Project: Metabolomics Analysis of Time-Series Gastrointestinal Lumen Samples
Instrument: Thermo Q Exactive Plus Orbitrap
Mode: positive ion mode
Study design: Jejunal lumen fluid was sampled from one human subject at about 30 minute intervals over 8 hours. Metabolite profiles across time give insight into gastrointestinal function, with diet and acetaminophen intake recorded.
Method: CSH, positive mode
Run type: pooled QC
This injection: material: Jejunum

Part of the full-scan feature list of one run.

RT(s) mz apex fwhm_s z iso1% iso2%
693 258.1508 1.9e5 15 - - -
694 142.0044 4.3e5 13 - - -
694 172.2067 3.5e5 116 - - -
694 676.8670 3.0e5 165 - - -
694 198.1814 2.6e5 2 - - -
694 315.2114 2.4e5 50 - - -
694 401.3754 1.5e5 5 - - -
694 540.8917 7.8e5 222 - - -
694 173.0792 2.6e5 6 - - -
694 624.8516 1.9e5 3 - - -
695 214.0364 5.5e5 3 - - -
695 692.8375 2.8e5 39 - - -
695 352.2475 1.6e5 8 - - -
696 209.2020 2.5e5 19 - - -
696 1276.0705 3.0e5 4 1 93 -
696 907.8487 2.9e5 3 - - -
697 964.9319 1.1e6 4 1 73 28
697 901.7665 9.4e5 4 1 61 27
697 666.8392 1.7e5 7 - - -
697 139.1235 8.4e5 3 - - -
697 936.9003 2.8e5 3 1 65 -
697 211.1944 2.4e5 12 - - -
698 294.9402 4.8e5 174 - - -
698 334.2367 1.8e5 18 - - -
699 304.2624 2.1e5 8 - - -
700 214.0715 2.8e5 9 - - -
700 429.2419 1.0e6 25 1 27 -
700 139.1235 8.7e5 3 - - -
700 803.5469 4.1e5 12 1 51 15
700 217.1057 2.7e5 14 - - -
700 352.2475 2.0e5 5 - - -
700 481.2556 1.5e5 2 - - -
701 598.8507 4.2e5 47 - - -
701 284.9115 2.1e5 6 - - -
701 786.8428 1.8e5 5 - - -
701 302.1418 1.6e5 6 - - -
701 854.8303 1.8e5 7 - - -
701 469.3310 1.6e5 9 - - -
702 336.2522 4.4e5 17 - - -
702 239.2256 3.3e5 15 - - -
702 198.1777 2.9e5 8 - - -
702 214.0680 2.2e5 11 - - -
702 252.0469 2.1e5 7 - - -
702 227.2075 2.0e5 12 - - -
702 907.8545 1.8e5 3 - - -
702 718.8547 1.6e5 7 - - -
702 906.8515 1.5e5 4 - - -
703 937.8239 4.4e5 5 1 68 26
703 911.8074 2.2e5 4 1 59 -
703 160.0151 1.4e5 2 - - -
704 135.1021 4.3e5 13 - - -
704 301.1956 3.6e5 169 1 15 -
704 932.8688 3.3e5 5 1 72 -
704 297.2914 2.4e5 61 - - -
705 216.9236 7.6e5 49 - - -
705 1120.9366 2.2e5 5 1 31 -
705 214.9576 1.5e5 5 - - -
706 410.8579 2.2e5 10 - - -
706 414.4110 1.6e5 3 - - -
706 450.3595 3.8e5 40 - - -
706 1119.9357 2.6e5 5 - - -
706 548.4696 1.8e5 8 - - -
707 465.3788 5.9e5 84 - - -
707 534.4539 2.4e5 9 - - -
707 167.1549 1.8e5 5 - - -
707 412.8551 1.5e5 1 - - -
707 494.4133 5.8e5 63 - - -
707 283.2838 2.1e5 6 - - -
707 158.0353 1.5e5 8 - - -
707 481.4002 1.5e5 2 - - -
707 121.0288 1.5e5 4 - - -
708 383.3647 5.2e5 5 - - -
708 142.9968 3.6e5 159 - - -
708 399.3961 2.2e5 5 - - -
708 401.3754 1.7e5 2 - - -
708 214.1158 1.7e5 6 - - -
708 291.2441 2.9e5 6 - - -
708 159.5883 2.2e5 6 - - -
708 130.1620 1.9e5 2 - - -
709 1439.3307 1.1e6 7 1 29 -
709 745.6290 9.9e5 7 - - -
709 1079.0307 9.0e5 5 - - -
709 386.3795 8.4e5 4 - - -
709 796.7855 6.7e5 3 - - -
709 737.6984 5.2e5 4 - - -
709 732.6641 4.8e5 6 - - -
709 766.7476 3.8e5 5 - - -
709 261.2589 3.5e5 5 - - -
709 128.0625 3.2e5 5 - - -
709 173.1333 2.9e5 3 - - -
709 159.6998 2.0e5 6 - - -
709 182.4107 1.8e5 5 - - -
709 219.2116 1.2e6 4 - - -
709 233.2274 1.1e6 4 - - -
709 447.3483 1.0e6 7 - - -
709 133.1016 9.3e5 3 - - -
709 215.1802 9.1e5 5 - - -
709 217.1959 8.6e5 5 - - -
709 313.2901 8.3e5 4 - - -
709 214.0311 7.7e5 9 - - -
